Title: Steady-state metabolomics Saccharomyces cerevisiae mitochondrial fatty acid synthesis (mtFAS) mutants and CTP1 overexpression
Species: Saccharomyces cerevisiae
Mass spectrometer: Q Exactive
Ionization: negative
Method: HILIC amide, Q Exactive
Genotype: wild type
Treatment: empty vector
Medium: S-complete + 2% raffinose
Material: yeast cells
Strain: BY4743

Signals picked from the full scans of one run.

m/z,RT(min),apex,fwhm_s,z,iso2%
113.036,6.95,2.8e8,1,1,-
158.082,6.96,2.5e7,1,-,-
129.039,6.97,3.7e7,1,1,-
203.083,6.99,4.2e7,1,-,-
175.061,6.99,4.0e7,1,-,-
130.088,7.01,1.5e9,1,1,-
203.083,7.02,3.4e7,1,1,-
158.082,7.02,2.7e7,1,1,-
199.038,7.02,1.6e8,2,1,-
243.062,7.02,1.1e8,2,-,-
175.061,7.02,1.1e8,2,-,-
113.036,7.02,8.3e7,1,1,-
248.077,7.02,5.8e7,2,-,-
157.026,7.02,4.3e7,1,-,-
111.020,7.02,2.8e7,1,-,-
153.031,7.03,4.2e7,1,-,-
116.929,7.03,2.5e7,1,-,-
115.921,7.03,2.2e7,2,-,-
130.088,7.06,1.5e9,2,1,-
243.062,7.06,1.2e8,1,1,-
175.061,7.06,5.6e7,1,1,1
199.038,7.06,3.4e7,1,-,-
113.036,7.06,3.3e7,1,-,-
153.031,7.06,2.9e7,1,1,-
116.929,7.06,2.3e7,1,-,-
448.196,7.06,2.1e7,1,1,38
158.082,7.07,3.6e7,3,1,-
128.036,7.12,6.1e7,2,-,-
130.088,7.19,4.4e8,2,-,-
128.036,7.19,6.0e7,1,1,6
106.041,7.20,2.5e7,1,1,-
131.091,7.21,2.5e7,1,1,-
130.088,7.25,5.3e8,2,1,-
128.036,7.25,6.6e7,1,1,1
128.036,7.33,2.2e8,1,1,1
157.026,7.33,2.9e7,1,1,2
130.088,7.33,3.4e8,2,1,-
113.036,7.33,2.4e7,2,1,3
367.105,7.33,4.6e7,1,1,2
308.099,7.33,2.9e7,2,-,-
227.961,7.33,2.2e7,1,-,-
128.036,7.37,2.1e8,1,-,-
113.036,7.37,2.1e7,1,-,-
130.088,7.39,1.8e8,2,-,-
157.026,7.39,3.3e7,1,1,2
148.044,7.39,2.7e7,2,1,-
113.036,7.39,2.5e7,1,-,-
179.056,7.39,2.3e7,2,1,-
308.099,7.40,3.8e7,2,1,2
128.038,7.40,2.7e7,1,1,7
215.033,7.40,3.0e7,2,-,-
128.036,7.43,2.6e8,2,1,-
130.088,7.43,1.1e8,2,1,-
148.044,7.43,4.4e7,1,1,4
179.056,7.43,2.3e7,2,1,-
148.044,7.49,7.3e7,1,1,-
308.099,7.49,4.6e7,2,-,-
89.025,7.49,2.8e7,1,1,-
128.036,7.51,5.7e8,1,1,1
128.036,7.52,4.6e8,2,1,-
148.044,7.52,8.1e7,1,1,5
179.056,7.52,3.8e7,1,-,-
113.025,7.52,2.4e7,1,1,1
215.033,7.52,2.2e7,1,1,33
128.036,7.53,2.8e8,1,-,-
128.036,7.56,3.8e8,1,1,2
148.044,7.56,6.2e7,1,1,4
179.056,7.56,2.9e7,1,1,1
113.025,7.56,2.1e7,1,1,-
128.036,7.57,1.3e9,1,1,-
308.099,7.57,8.5e7,1,1,-
199.038,7.57,3.4e7,1,-,-
367.105,7.57,2.9e7,1,-,-
148.044,7.58,6.1e7,1,-,-
179.056,7.58,2.8e7,1,1,-
308.099,7.61,4.7e7,1,-,-
128.038,7.61,3.8e7,1,1,5
129.039,7.61,2.3e7,1,1,5
71.014,7.61,2.2e7,1,1,-
148.044,7.63,2.9e7,1,1,5
128.039,7.63,2.8e7,1,1,8
308.099,7.65,3.4e7,2,1,-
199.038,7.66,4.0e7,3,1,1
128.036,7.69,2.9e8,1,-,-
113.025,7.69,2.1e7,1,1,-
215.033,7.72,4.3e7,2,1,31
179.056,7.72,3.5e7,2,1,-
308.099,7.72,3.3e7,2,-,-
89.025,7.72,3.2e7,2,1,-
71.014,7.72,2.3e7,2,-,-
128.039,7.72,2.1e7,1,1,-
89.025,7.73,2.3e7,1,1,-
215.033,7.77,4.7e7,2,-,-
128.036,7.77,6.8e7,1,1,2
179.056,7.77,3.0e7,2,1,1
89.025,7.77,2.5e7,2,1,-
215.033,7.81,5.7e7,1,1,32
179.056,7.81,3.8e7,1,1,-
180.067,7.81,3.3e7,2,-,-
89.025,7.81,3.0e7,1,1,9
180.067,7.84,3.7e7,1,1,-
180.067,7.87,8.5e7,1,1,-
116.072,7.87,2.1e7,1,1,-
367.105,7.88,3.8e7,1,1,3
180.067,7.90,1.3e8,1,1,-
116.072,7.90,4.3e7,2,1,-
367.105,7.94,2.5e7,1,-,-
180.067,7.95,2.0e8,2,-,-
180.067,7.98,2.3e8,1,1,1
116.072,7.98,1.6e8,2,1,-
175.061,7.98,2.1e7,1,1,-
116.072,8.02,1.3e8,1,-,-
180.067,8.03,1.9e8,2,1,-
116.072,8.04,2.2e8,1,1,-
116.072,8.06,1.7e8,1,1,-
106.041,8.06,2.9e7,1,-,-
175.061,8.09,7.5e7,1,1,1
196.073,8.09,3.6e7,2,1,-
116.072,8.09,2.0e8,1,-,-
116.072,8.10,2.0e8,1,-,-
106.041,8.11,2.4e7,2,-,-
116.072,8.13,2.0e8,1,1,-
116.072,8.13,2.3e8,1,1,-
175.061,8.13,8.5e7,1,1,-
180.067,8.17,4.0e7,2,-,-
116.072,8.18,1.3e8,1,1,-
175.061,8.18,6.0e7,1,1,1
175.061,8.22,3.0e7,1,-,-
116.072,8.22,4.8e7,1,1,1
114.056,8.22,3.4e7,1,1,-
114.056,8.24,5.4e7,2,1,-
175.061,8.25,3.6e7,1,1,1
175.061,8.28,5.5e7,1,1,1
114.056,8.31,1.5e8,2,1,-
175.061,8.36,8.4e7,1,1,1
114.056,8.37,1.9e8,2,1,1
106.041,8.37,4.3e7,1,-,-
114.056,8.41,1.9e8,1,1,-
175.061,8.42,3.3e7,1,-,-
175.061,8.47,4.1e7,1,-,-
114.056,8.50,1.3e8,1,-,-
175.061,8.50,5.5e7,1,1,1
114.056,8.54,5.8e7,1,1,-
175.061,8.55,3.3e7,2,1,-
114.056,8.61,3.0e7,2,1,-
175.061,8.64,2.9e7,1,1,-
106.041,8.72,2.3e7,2,1,2
106.041,8.79,3.3e7,1,1,1
117.020,9.11,2.8e7,1,1,2
117.020,9.14,4.0e7,1,1,4
117.020,9.19,5.0e7,1,1,2
117.020,9.23,3.7e7,1,1,-
117.020,9.26,6.8e7,1,1,-
117.020,9.29,4.1e7,1,1,-
117.020,9.32,6.7e7,1,1,2
117.020,9.34,3.8e7,1,1,-
117.020,9.38,2.4e7,1,1,3
117.020,9.40,3.0e7,1,1,3
117.020,9.43,3.6e7,1,1,1
117.020,9.53,6.6e7,1,1,-
106.041,9.59,2.4e7,1,1,-
117.020,9.60,2.9e7,1,1,-
88.041,9.61,2.1e7,1,-,-
117.020,9.66,2.1e7,1,1,-
88.040,9.68,5.5e7,1,-,-
117.020,9.68,2.3e7,1,1,7
187.109,9.69,3.2e7,1,-,-
106.041,9.70,2.3e7,1,1,-
88.041,9.72,4.1e7,1,1,1
187.109,9.75,5.3e7,3,1,1
175.061,9.75,3.2e7,1,1,1
88.041,9.76,8.1e7,1,1,-
88.041,9.79,7.7e7,1,1,-
187.109,9.80,3.7e7,1,1,1
88.041,9.81,3.4e7,2,1,-
88.041,9.84,9.0e7,2,1,1
175.061,9.84,3.8e7,1,1,-
187.109,9.84,3.1e7,1,-,-
117.020,9.84,2.4e7,1,1,-
118.051,9.84,2.3e7,1,-,-
88.041,9.87,2.6e7,2,-,-
118.051,9.90,1.0e8,1,1,2
88.041,9.90,6.5e7,1,1,-
175.061,9.90,5.6e7,1,1,-
187.109,9.90,2.5e7,2,-,-
106.041,9.92,2.5e7,1,1,-
88.041,9.93,3.6e7,1,-,-
118.051,9.94,8.4e7,1,1,-
175.061,9.96,2.6e7,1,-,-
175.061,9.97,2.2e7,1,-,-
118.051,10.00,1.9e8,1,1,-
88.041,10.00,2.4e7,1,1,-
74.025,10.00,2.9e7,1,-,-
175.061,10.00,2.4e7,2,1,-
118.051,10.01,9.6e7,1,-,-
118.051,10.03,8.2e7,1,-,-
118.051,10.05,9.1e7,1,1,-
118.051,10.09,2.3e8,3,1,-
175.061,10.09,2.9e7,1,1,1
118.051,10.11,9.3e7,1,1,1
